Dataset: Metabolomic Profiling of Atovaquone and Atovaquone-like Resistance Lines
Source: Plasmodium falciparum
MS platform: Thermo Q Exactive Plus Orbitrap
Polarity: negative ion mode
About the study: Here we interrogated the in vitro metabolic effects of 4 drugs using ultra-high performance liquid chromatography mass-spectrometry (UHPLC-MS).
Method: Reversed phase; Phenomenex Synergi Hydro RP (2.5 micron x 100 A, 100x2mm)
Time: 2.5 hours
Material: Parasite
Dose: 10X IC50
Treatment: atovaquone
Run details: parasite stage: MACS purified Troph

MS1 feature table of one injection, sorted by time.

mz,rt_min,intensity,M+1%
294.156,1.69,1.5e5,15
143.021,1.73,1.2e5,-
213.124,1.76,3.9e5,11
255.096,1.78,1.5e5,9
238.994,1.78,1.2e5,-
168.066,1.79,6.2e5,8
247.049,1.79,3.4e5,-
305.023,1.82,3.4e5,-
169.048,1.86,3.0e5,-
381.009,1.86,1.1e5,-
96.970,1.88,4.8e5,-
127.001,1.88,2.5e5,-
222.098,1.88,1.3e5,-
320.997,1.88,1.2e5,-
201.025,1.89,1.7e5,-
312.050,1.93,2.0e5,10
306.033,1.93,1.2e5,-
246.021,1.93,1.1e5,-
244.031,1.93,9.9e4,-
96.970,2.02,4.5e5,-
169.048,2.02,2.8e5,-
96.970,2.07,4.8e5,-
341.183,2.11,2.9e5,-
335.090,2.11,9.7e4,-
196.074,2.12,2.0e5,6
299.122,2.12,9.2e4,-
96.970,2.14,4.9e5,-
198.932,2.14,1.5e5,-
269.081,2.14,1.0e5,-
299.006,2.15,4.4e5,-
96.970,2.19,4.6e5,-
166.051,2.21,1.3e5,11
500.236,2.24,3.8e5,20
178.973,2.24,1.8e5,-
409.099,2.29,4.9e5,-
96.970,2.30,5.4e5,-
308.125,2.32,2.1e5,16
135.045,2.37,9.5e4,-
303.041,2.40,1.4e5,10
363.062,2.40,9.1e4,13
226.075,2.41,6.5e5,8
365.167,2.41,2.0e5,15
359.150,2.41,1.6e5,14
222.135,2.41,1.5e5,13
261.182,2.41,1.2e5,19
313.153,2.41,1.2e5,13
436.240,2.41,1.1e5,21
131.084,2.41,1.1e5,-
299.138,2.41,1.0e5,13
288.076,2.42,5.0e5,11
294.093,2.42,3.2e5,13
228.064,2.42,2.5e5,9
141.092,2.42,2.5e5,-
270.005,2.42,2.4e5,10
198.075,2.42,1.9e5,12
250.046,2.42,1.5e5,-
188.046,2.42,1.3e5,-
370.080,2.42,1.2e5,14
373.209,2.50,1.8e5,20
231.135,2.51,2.4e5,11
305.023,2.51,1.1e5,10
202.987,2.52,1.1e5,-
333.049,2.57,2.0e5,13
415.124,2.58,1.9e5,14
359.150,2.58,1.6e5,15
365.167,2.58,1.6e5,15
299.138,2.58,8.8e4,-
222.135,2.59,1.7e5,14
303.041,2.59,1.5e5,-
436.240,2.59,1.0e5,-
261.182,2.60,2.7e5,15
363.062,2.61,1.2e5,11
486.219,2.62,9.5e4,27
311.161,2.63,5.2e5,15
237.091,2.64,5.5e5,-
100.934,2.64,2.1e5,-
130.102,2.64,1.3e5,-
300.025,2.64,1.2e5,-
361.141,2.65,6.5e5,20
276.054,2.65,5.3e5,9
278.043,2.65,2.0e5,10
487.252,2.65,1.6e5,17
191.073,2.65,1.4e5,-
415.146,2.65,1.1e5,15
409.129,2.66,8.9e4,18
319.984,2.67,1.7e5,8
396.189,2.67,1.0e5,22
238.025,2.67,8.9e4,-
338.056,2.69,1.9e5,16
103.040,2.70,1.9e5,-
192.088,2.70,1.5e5,-
344.073,2.70,1.5e5,15
201.957,2.72,1.7e5,-
216.854,2.74,8.9e4,-
215.140,2.81,2.0e5,10
293.020,2.82,1.8e5,-
92.025,2.82,1.3e5,-
274.949,2.82,1.0e5,-
293.052,2.83,2.1e5,11
299.037,2.83,1.9e5,12
136.028,2.83,1.2e5,-
217.083,2.85,3.7e5,9
347.072,2.85,1.1e5,-
287.020,2.87,1.3e5,-
233.078,2.88,5.3e5,10
288.977,2.88,1.8e5,-
271.055,2.89,3.9e5,9
260.089,2.89,3.1e5,10
293.037,2.89,1.6e5,10
134.047,2.94,5.5e5,6
335.090,2.94,1.0e5,-
460.180,2.97,1.3e5,16
214.988,2.98,2.4e5,-
285.070,2.98,1.6e5,10
225.017,3.00,3.4e5,-
246.073,3.02,4.0e5,8
130.944,3.03,3.4e5,-
218.006,3.04,2.0e5,-
301.065,3.04,1.4e5,11
217.119,3.07,1.2e5,12
381.009,3.10,9.5e4,-
198.932,3.14,1.7e5,-
127.001,3.15,2.3e5,-
412.220,3.18,4.0e5,18
395.191,3.18,1.6e5,20
236.971,3.20,1.6e5,-
305.023,3.20,1.5e5,-
203.972,3.20,1.5e5,-
202.987,3.21,1.2e5,-
274.918,3.21,9.1e4,-
232.975,3.22,4.4e5,7
263.994,3.22,3.8e5,-
201.124,3.22,2.9e5,10
181.010,3.22,1.7e5,-
158.118,3.22,1.2e5,-
247.093,3.22,1.2e5,12
223.020,3.23,6.4e5,-
96.970,3.23,5.7e5,-
299.006,3.23,4.8e5,9
207.967,3.23,4.4e5,3
291.989,3.23,3.6e5,-
169.048,3.23,2.6e5,7
178.973,3.23,1.9e5,-
115.040,3.23,8.8e4,-
375.152,3.24,9.3e4,16
260.089,3.25,1.2e5,12
141.092,3.29,2.6e5,-
135.045,3.29,9.9e4,-
250.031,3.30,4.1e5,7
326.017,3.30,1.5e5,13
244.014,3.31,5.5e5,8
285.964,3.31,2.7e5,12
353.028,3.31,1.7e5,-
359.045,3.31,1.1e5,-
266.004,3.32,1.8e5,-
159.939,3.33,2.3e5,-
258.978,3.33,1.2e5,-
337.063,3.34,6.7e5,13
484.116,3.35,2.9e5,19
146.032,3.35,1.7e5,-
500.081,3.35,1.7e5,-
349.019,3.35,1.2e5,-
216.961,3.35,9.8e4,-
506.098,3.35,9.5e4,-
233.078,3.36,2.2e5,-
160.935,3.37,6.0e5,-
114.934,3.37,3.3e5,-
146.008,3.37,1.3e5,-
347.014,3.37,9.2e4,-
210.016,3.37,9.1e4,-
478.099,3.38,4.3e5,24
331.055,3.38,2.5e5,-
118.927,3.38,2.0e5,-
243.976,3.38,1.3e5,-
135.045,3.38,8.9e4,-
300.120,3.39,3.1e5,14
145.795,3.39,2.9e5,-
146.013,3.39,2.8e5,-
100.934,3.39,2.6e5,-
347.018,3.39,2.0e5,-
132.923,3.39,1.4e5,-
227.960,3.39,1.1e5,-
331.046,3.40,6.2e5,-
146.023,3.40,4.8e5,-
412.134,3.40,4.2e5,20
146.078,3.40,3.7e5,-
493.063,3.40,2.8e5,15
246.971,3.40,2.8e5,21
515.045,3.40,2.0e5,-
103.059,3.40,1.8e5,-
215.960,3.40,1.3e5,-
115.076,3.40,1.2e5,-
244.022,3.41,6.7e5,-
146.033,3.41,4.9e5,-
146.081,3.41,2.3e5,-
184.971,3.41,1.0e5,-
660.732,3.41,9.5e4,-
146.014,3.42,4.6e5,-
146.077,3.42,4.3e5,-
146.021,3.42,3.0e5,-
146.020,3.42,2.5e5,-
146.070,3.42,2.3e5,-
146.296,3.42,2.1e5,-
295.103,3.42,1.6e5,-
133.014,3.42,1.1e5,-
146.298,3.43,2.0e5,-
146.033,3.44,6.4e5,-
114.934,3.45,2.4e5,-
734.258,3.45,2.3e5,51
146.077,3.46,4.7e5,8
146.009,3.46,3.1e5,-
146.025,3.46,2.9e5,-
146.015,3.46,2.8e5,-
237.088,3.47,2.3e5,-
587.205,3.47,1.7e5,34
129.019,3.47,1.6e5,-
202.981,3.47,9.4e4,-
145.795,3.48,3.6e5,-
384.141,3.48,2.0e5,-
96.970,3.49,2.9e5,-
146.082,3.51,2.8e5,-
146.009,3.51,2.2e5,-
103.059,3.51,1.5e5,-
254.116,3.53,3.4e5,-
100.934,3.53,2.3e5,-
213.053,3.53,1.4e5,-
230.080,3.54,4.5e5,11
376.136,3.54,1.5e5,20
185.093,3.55,4.1e5,-
146.083,3.55,1.9e5,-
146.072,3.55,1.3e5,-
481.155,3.56,5.4e5,-
327.060,3.56,1.2e5,-
146.029,3.57,6.1e5,-
561.136,3.57,1.8e5,30
229.117,3.58,1.5e5,-
429.047,3.59,2.0e5,-
168.028,3.60,3.8e5,-
459.173,3.60,2.5e5,-
329.008,3.61,4.9e5,7
482.158,3.61,1.0e5,14
118.927,3.62,1.6e5,-
567.153,3.62,1.3e5,25
420.100,3.62,1.2e5,-
203.067,3.64,1.0e5,-
168.028,3.68,6.0e5,6
244.014,3.68,5.4e5,7
311.086,3.68,2.9e5,13
274.104,3.68,2.8e5,13
353.028,3.68,1.1e5,-
285.964,3.69,1.7e5,15
551.208,3.72,1.1e5,26
404.155,3.74,4.1e5,17
482.098,3.74,8.8e4,-
289.115,3.76,3.2e5,11
217.083,3.76,2.2e5,8
372.189,3.76,1.1e5,15
269.112,3.76,9.9e4,-
314.136,3.76,9.8e4,22
357.142,3.79,1.1e5,-
373.209,3.80,1.9e5,18
191.073,3.81,1.1e5,-
250.031,3.83,3.1e5,-
296.136,3.85,2.6e5,11
326.017,3.85,1.3e5,9
140.012,3.87,1.6e5,-
242.080,3.91,9.8e4,-
223.020,3.98,5.7e5,-
232.975,3.98,5.1e5,-
299.006,3.98,5.0e5,8
234.976,3.98,4.5e5,7
141.092,3.98,3.0e5,-
148.061,3.98,2.8e5,-
219.077,3.98,2.1e5,-
156.991,3.98,1.9e5,-
305.023,3.98,1.4e5,8
381.009,3.98,9.2e4,14
341.147,4.11,6.9e5,16
178.973,4.11,2.0e5,-
202.987,4.11,1.6e5,-
198.932,4.11,1.5e5,-
263.994,4.12,4.7e5,-
156.103,4.12,3.1e5,-
157.123,4.12,3.0e5,-
127.001,4.12,2.7e5,-
169.048,4.12,2.6e5,-
181.010,4.12,1.8e5,-
203.973,4.12,1.6e5,-
250.093,4.12,1.6e5,9
201.025,4.12,1.1e5,13
274.918,4.12,9.1e4,-
276.084,4.13,2.7e5,11
431.178,4.20,1.7e5,-
312.001,4.21,1.4e5,11
236.015,4.22,3.7e5,-
301.065,4.23,1.6e5,10
219.044,4.24,2.1e5,-
304.984,4.25,1.8e5,9
132.015,4.26,1.8e5,-
132.045,4.27,1.4e5,-
92.047,4.30,1.2e5,-
134.034,4.32,4.7e5,-
132.014,4.32,2.7e5,-
441.062,4.32,1.3e5,-
472.998,4.32,1.3e5,12
303.023,4.32,1.1e5,11
317.979,4.34,5.5e5,-
100.934,4.34,2.5e5,-
458.034,4.34,1.2e5,-
265.068,4.35,4.8e5,9
436.052,4.35,3.6e5,12
442.069,4.35,3.5e5,-
271.948,4.35,3.4e5,-
270.078,4.35,1.5e5,-
447.079,4.35,1.4e5,-
322.990,4.35,1.3e5,-
363.036,4.35,1.2e5,-
139.045,4.35,1.1e5,-
236.966,4.35,1.0e5,-
451.016,4.35,9.2e4,28
231.955,4.36,6.4e5,5
160.935,4.36,5.1e5,-
143.976,4.36,3.6e5,-
230.007,4.36,2.5e5,5
136.037,4.36,2.4e5,-
133.027,4.36,1.9e5,-
251.989,4.36,1.7e5,-
119.017,4.36,1.5e5,-
132.046,4.42,1.8e5,-
229.998,4.43,4.9e5,-
309.032,4.43,2.9e5,-
132.015,4.43,1.6e5,-
303.015,4.43,1.4e5,-
324.997,4.43,1.2e5,-
322.089,4.46,2.8e5,12
236.015,4.51,3.8e5,-
393.109,4.51,3.6e5,14
344.071,4.51,3.2e5,11
288.977,4.51,1.9e5,-
118.927,4.51,1.8e5,-
366.053,4.51,1.0e5,12
379.111,4.55,1.1e5,16
127.051,4.56,1.1e5,-
287.029,4.56,9.3e4,-
287.020,4.57,1.8e5,11
154.014,4.57,1.3e5,-
301.984,4.57,9.1e4,-
293.037,4.61,1.6e5,-
254.116,4.67,1.8e5,9
366.215,4.67,1.3e5,20
228.063,4.76,3.7e5,8
268.055,4.78,2.6e5,10
134.047,4.78,1.6e5,-
228.049,4.78,1.1e5,-
303.095,4.86,9.0e4,14
231.098,4.88,2.9e5,-
384.098,4.97,1.3e5,21
169.048,4.98,2.3e5,-
198.932,5.01,1.6e5,-
101.061,5.02,1.0e5,-
360.116,5.03,2.3e5,13
185.057,5.05,4.4e5,7
225.049,5.09,2.5e5,8
219.062,5.09,9.6e4,-
201.052,5.09,9.5e4,-
203.973,5.13,1.6e5,-
255.060,5.26,4.9e5,9
331.046,5.26,8.9e4,16
337.063,5.27,1.0e5,13
207.967,5.30,5.0e5,-
128.035,5.30,1.8e5,-
198.041,5.30,1.6e5,10
260.089,5.31,4.8e5,10
305.023,5.47,1.7e5,-
299.006,5.48,5.8e5,-
381.009,5.48,1.2e5,-
345.997,5.49,9.9e4,-
274.918,5.54,1.0e5,-
245.034,5.60,9.5e4,-
251.071,5.61,1.7e5,10
312.081,5.61,1.7e5,11
247.983,5.61,9.5e4,-
223.020,5.62,6.3e5,7
127.001,5.62,2.9e5,4
165.040,5.62,9.3e4,-
505.161,5.67,2.8e5,20
294.071,5.74,1.4e5,11
569.103,5.76,2.8e5,16
273.092,5.76,1.1e5,12
487.100,5.77,2.1e5,16
438.236,5.79,1.6e5,-
250.981,5.79,9.7e4,-
280.020,5.82,2.0e5,7
323.015,5.83,3.5e5,9
288.182,5.85,1.5e5,-
295.141,5.85,1.4e5,-
183.005,5.85,9.6e4,-
652.179,5.88,1.1e5,25
147.045,5.92,2.6e5,11
328.078,5.92,2.3e5,15
